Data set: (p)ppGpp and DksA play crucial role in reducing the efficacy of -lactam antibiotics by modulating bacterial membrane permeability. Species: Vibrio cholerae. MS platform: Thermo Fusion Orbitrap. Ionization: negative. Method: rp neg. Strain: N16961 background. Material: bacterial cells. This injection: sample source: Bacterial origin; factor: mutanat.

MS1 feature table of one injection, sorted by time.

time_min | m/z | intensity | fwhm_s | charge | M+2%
9.86 | 634.995 | 2.3e4 | 36 | - | -
9.86 | 558.983 | 2.3e4 | 39 | - | -
9.86 | 526.995 | 2.3e4 | 41 | - | -
9.86 | 536.998 | 2.3e4 | 43 | - | -
9.86 | 541.011 | 2.2e4 | 39 | - | -
9.86 | 524.998 | 2.2e4 | 48 | - | -
9.86 | 492.991 | 2.1e4 | 37 | - | -
9.86 | 500.979 | 2.1e4 | 34 | - | -
9.86 | 713.024 | 2.1e4 | 37 | - | -
9.86 | 699.008 | 1.8e4 | 32 | - | -
9.86 | 650.990 | 1.7e4 | 39 | - | -
9.86 | 553.029 | 1.6e4 | 30 | - | -
9.86 | 556.986 | 1.5e4 | 34 | - | -
9.86 | 633.017 | 1.5e4 | 25 | - | -
9.86 | 646.995 | 1.5e4 | 32 | - | -
9.86 | 555.026 | 1.4e4 | 20 | - | -
9.86 | 679.001 | 1.4e4 | 27 | - | -
9.86 | 160.976 | 1.3e4 | 37 | - | -
9.86 | 765.035 | 1.3e4 | 27 | - | -
9.86 | 618.984 | 1.3e4 | 9 | - | -
9.86 | 468.973 | 1.1e4 | 12 | - | -
9.89 | 507.007 | 3.0e4 | 37 | - | -
9.89 | 378.981 | 2.7e4 | 9 | - | -
9.89 | 548.998 | 2.6e4 | 45 | - | -
9.89 | 519.007 | 2.4e4 | 43 | - | -
9.89 | 575.014 | 2.3e4 | 52 | - | -
9.89 | 560.998 | 2.3e4 | 61 | - | -
9.89 | 571.019 | 2.2e4 | 36 | - | -
9.89 | 557.023 | 2.0e4 | 48 | - | -
9.89 | 358.975 | 1.9e4 | 11 | - | -
9.89 | 612.993 | 1.9e4 | 30 | - | -
9.89 | 576.992 | 1.9e4 | 34 | - | -
9.89 | 614.989 | 1.8e4 | 32 | - | -
9.89 | 672.992 | 1.7e4 | 30 | - | -
9.89 | 643.002 | 1.5e4 | 37 | - | -
9.89 | 527.032 | 1.5e4 | 34 | - | -
9.89 | 709.012 | 1.1e4 | 18 | - | -
9.92 | 681.017 | 2.6e4 | 41 | - | -
9.92 | 472.985 | 2.4e4 | 32 | - | -
9.92 | 563.014 | 2.3e4 | 46 | - | -
9.92 | 607.020 | 2.1e4 | 43 | - | -
9.92 | 516.993 | 2.1e4 | 77 | - | -
9.92 | 751.020 | 1.8e4 | 30 | - | -
9.92 | 554.988 | 1.7e4 | 23 | - | -
9.92 | 603.025 | 1.7e4 | 30 | - | -
9.92 | 574.996 | 1.6e4 | 43 | - | -
9.92 | 332.998 | 1.3e4 | 30 | - | -
9.92 | 653.042 | 1.2e4 | 23 | - | -
9.92 | 302.987 | 1.1e4 | 25 | - | -
9.92 | 777.447 | 1.0e4 | 32 | - | -
9.95 | 504.991 | 2.7e4 | 41 | - | -
9.95 | 733.029 | 2.4e4 | 32 | - | -
9.95 | 583.019 | 2.2e4 | 37 | - | -
9.95 | 639.026 | 2.1e4 | 37 | - | -
9.95 | 601.010 | 2.0e4 | 37 | - | -
9.95 | 704.998 | 1.7e4 | 32 | - | -
9.95 | 621.016 | 1.7e4 | 28 | - | -
9.95 | 544.986 | 1.7e4 | 36 | - | -
9.95 | 731.014 | 1.6e4 | 32 | - | -
9.95 | 605.024 | 1.3e4 | 28 | - | -
9.95 | 655.020 | 1.3e4 | 23 | - | -
9.98 | 589.010 | 2.3e4 | 32 | - | -
9.98 | 773.471 | 2.1e4 | 39 | - | -
9.98 | 918.471 | 2.0e4 | 34 | - | -
9.98 | 769.011 | 1.2e4 | 23 | - | -
10.01 | 566.988 | 1.7e4 | 34 | - | -
10.01 | 228.991 | 1.3e4 | 39 | - | -
10.01 | 671.033 | 1.2e4 | 27 | - | -
10.01 | 578.989 | 1.2e4 | 27 | - | -
10.01 | 675.008 | 1.1e4 | 23 | - | -
10.01 | 658.995 | 1.1e4 | 14 | - | -
10.04 | 277.145 | 2.5e4 | 7 | - | -
10.04 | 581.005 | 2.2e4 | 75 | - | -
10.04 | 799.486 | 2.1e4 | 32 | - | -
10.04 | 542.989 | 1.7e4 | 32 | - | -
10.04 | 586.994 | 1.7e4 | 28 | - | -
10.04 | 546.982 | 1.4e4 | 23 | - | -
10.04 | 428.978 | 1.1e4 | 9 | - | -
10.04 | 283.001 | 1.1e4 | 46 | - | -
10.07 | 569.003 | 3.1e4 | 39 | - | -
10.07 | 785.459 | 3.0e4 | 37 | 1 | -
10.07 | 484.984 | 2.4e4 | 28 | - | -
10.07 | 607.001 | 1.8e4 | 32 | - | -
10.07 | 856.466 | 1.4e4 | 34 | - | -
10.07 | 522.982 | 1.4e4 | 23 | - | -
10.07 | 647.032 | 1.3e4 | 21 | - | -
10.07 | 670.995 | 1.0e4 | 18 | - | -
10.07 | 534.982 | 9.4e3 | 16 | - | -
10.10 | 761.459 | 3.1e4 | 45 | - | -
10.10 | 619.000 | 1.5e4 | 27 | - | -
10.10 | 651.007 | 1.4e4 | 20 | - | -
10.10 | 440.978 | 1.3e4 | 7 | - | -
10.10 | 271.001 | 1.3e4 | 110 | - | -
10.10 | 737.004 | 1.2e4 | 28 | - | -
10.13 | 851.487 | 2.8e4 | 36 | - | -
10.13 | 625.011 | 2.0e4 | 45 | - | -
10.13 | 639.007 | 1.5e4 | 34 | - | -
10.13 | 778.508 | 1.4e4 | 21 | - | -
10.13 | 754.465 | 1.3e4 | 21 | - | -
10.13 | 307.138 | 1.2e4 | 16 | - | -
10.13 | 638.989 | 1.2e4 | 11 | - | -
10.13 | 284.997 | 1.2e4 | 20 | - | -
10.13 | 139.076 | 1.2e4 | 41 | - | -
10.13 | 840.455 | 1.1e4 | 12 | - | -
10.13 | 695.013 | 1.0e4 | 20 | - | -
10.13 | 919.474 | 8.7e3 | 18 | - | -
10.13 | 684.992 | 8.4e3 | 12 | - | -
10.16 | 772.467 | 2.3e4 | 41 | - | -
10.16 | 632.430 | 2.2e4 | 21 | 1 | -
10.16 | 91.013 | 1.1e4 | 12 | - | -
10.16 | 256.986 | 9.9e3 | 41 | - | -
10.16 | 306.999 | 8.8e3 | 110 | - | -
10.19 | 455.242 | 2.2e4 | 9 | - | -
10.19 | 247.001 | 1.4e4 | 30 | - | -
10.19 | 624.990 | 9.2e3 | 16 | - | -
10.19 | 636.991 | 9.1e3 | 27 | - | -
10.19 | 232.932 | 9.0e3 | 41 | - | -
10.22 | 777.504 | 3.2e4 | 25 | - | -
10.22 | 300.992 | 1.2e4 | 119 | - | -
10.22 | 299.159 | 1.1e4 | 11 | - | -
10.22 | 783.027 | 9.6e3 | 11 | - | -
10.22 | 129.936 | 9.0e3 | 23 | - | -
10.22 | 490.975 | 8.7e3 | 11 | - | -
10.22 | 194.924 | 6.9e3 | 57 | - | -
10.25 | 249.153 | 2.4e4 | 5 | - | -
10.28 | 285.207 | 1.1e4 | 11 | - | -
10.31 | 980.664 | 2.4e4 | 7 | - | -
10.31 | 112.999 | 6.6e3 | 64 | - | -
10.37 | 269.212 | 1.8e4 | 7 | - | -
10.37 | 271.227 | 1.2e4 | 7 | - | -
10.37 | 351.291 | 1.1e4 | 7 | - | -
10.40 | 297.090 | 2.5e4 | 9 | - | -
10.40 | 299.259 | 1.9e4 | 7 | - | -
10.42 | 433.128 | 3.5e4 | 11 | - | -
10.42 | 382.131 | 2.5e4 | 11 | - | -
10.42 | 321.153 | 1.4e4 | 23 | - | -
10.42 | 164.927 | 5.2e3 | 12 | - | -
10.45 | 676.493 | 1.8e4 | 36 | - | -
10.45 | 297.087 | 1.5e4 | 12 | - | -
10.45 | 355.112 | 1.3e4 | 12 | - | -
10.45 | 986.652 | 1.2e4 | 14 | - | -
10.45 | 301.012 | 7.3e3 | 83 | - | -
10.45 | 356.999 | 6.6e3 | 32 | - | -
10.45 | 287.012 | 5.9e3 | 14 | - | -
10.48 | 723.498 | 7.0e3 | 27 | - | -
10.48 | 205.009 | 6.3e3 | 20 | - | -
10.48 | 713.004 | 5.5e3 | 11 | - | -
10.48 | 229.108 | 5.0e3 | 9 | - | -
10.51 | 267.197 | 3.5e4 | 7 | - | -
10.51 | 377.273 | 1.7e4 | 62 | - | -
10.51 | 492.235 | 1.3e4 | 11 | - | -
10.51 | 873.490 | 6.8e3 | 21 | - | -
10.51 | 510.292 | 6.3e3 | 27 | - | -
10.51 | 468.992 | 6.0e3 | 35 | - | -
10.51 | 339.008 | 5.9e3 | 12 | - | -
10.51 | 547.021 | 5.6e3 | 14 | - | -
10.51 | 274.996 | 5.5e3 | 21 | - | -
10.54 | 455.242 | 3.5e4 | 7 | - | -
10.54 | 483.273 | 3.1e4 | 12 | - | -
10.54 | 313.238 | 2.3e4 | 7 | - | -
10.54 | 511.304 | 1.4e4 | 11 | - | -
10.54 | 499.020 | 1.0e4 | 76 | - | -
10.54 | 712.493 | 8.2e3 | 21 | - | -
10.54 | 451.039 | 7.9e3 | 89 | - | -
10.54 | 173.003 | 7.3e3 | 100 | - | -
10.54 | 463.002 | 6.8e3 | 20 | - | -
10.54 | 399.026 | 6.2e3 | 21 | - | -
10.54 | 231.006 | 5.9e3 | 14 | - | -
10.54 | 421.011 | 5.7e3 | 9 | - | -
10.54 | 388.986 | 5.7e3 | 41 | - | -
10.54 | 479.014 | 5.1e3 | 11 | - | -
10.54 | 525.018 | 4.7e3 | 9 | - | -
10.57 | 759.519 | 3.4e4 | 76 | 1 | -
10.57 | 702.472 | 2.0e4 | 11 | 1 | -
10.57 | 733.503 | 1.4e4 | 89 | 1 | -
10.57 | 643.435 | 1.3e4 | 37 | 1 | -
10.57 | 319.002 | 8.8e3 | 55 | - | -
10.57 | 143.071 | 6.5e3 | 32 | - | -
10.57 | 207.103 | 6.5e3 | 20 | - | -
10.57 | 128.997 | 6.1e3 | 34 | - | -
10.57 | 466.996 | 5.6e3 | 12 | - | -
10.57 | 144.066 | 5.4e3 | 23 | - | -
10.57 | 622.995 | 5.3e3 | 7 | - | -
10.57 | 205.029 | 5.3e3 | 11 | - | -
10.57 | 392.998 | 5.3e3 | 21 | - | -
10.57 | 705.472 | 5.0e3 | 23 | - | -
10.57 | 677.024 | 4.9e3 | 9 | - | -
10.60 | 355.158 | 3.1e4 | 7 | - | -
10.60 | 295.228 | 1.3e4 | 18 | - | -
10.60 | 401.005 | 1.2e4 | 25 | - | -
10.60 | 251.093 | 1.1e4 | 44 | - | -
10.60 | 253.145 | 9.8e3 | 92 | - | -
10.60 | 91.014 | 8.4e3 | 37 | - | -
10.60 | 331.002 | 7.7e3 | 48 | - | -
10.60 | 148.919 | 7.6e3 | 43 | - | -
10.60 | 381.247 | 6.8e3 | 18 | - | -
10.60 | 246.981 | 6.6e3 | 89 | - | -
10.60 | 235.000 | 6.5e3 | 18 | - | -
10.60 | 495.008 | 6.4e3 | 23 | - | -
10.60 | 447.027 | 6.3e3 | 25 | - | -
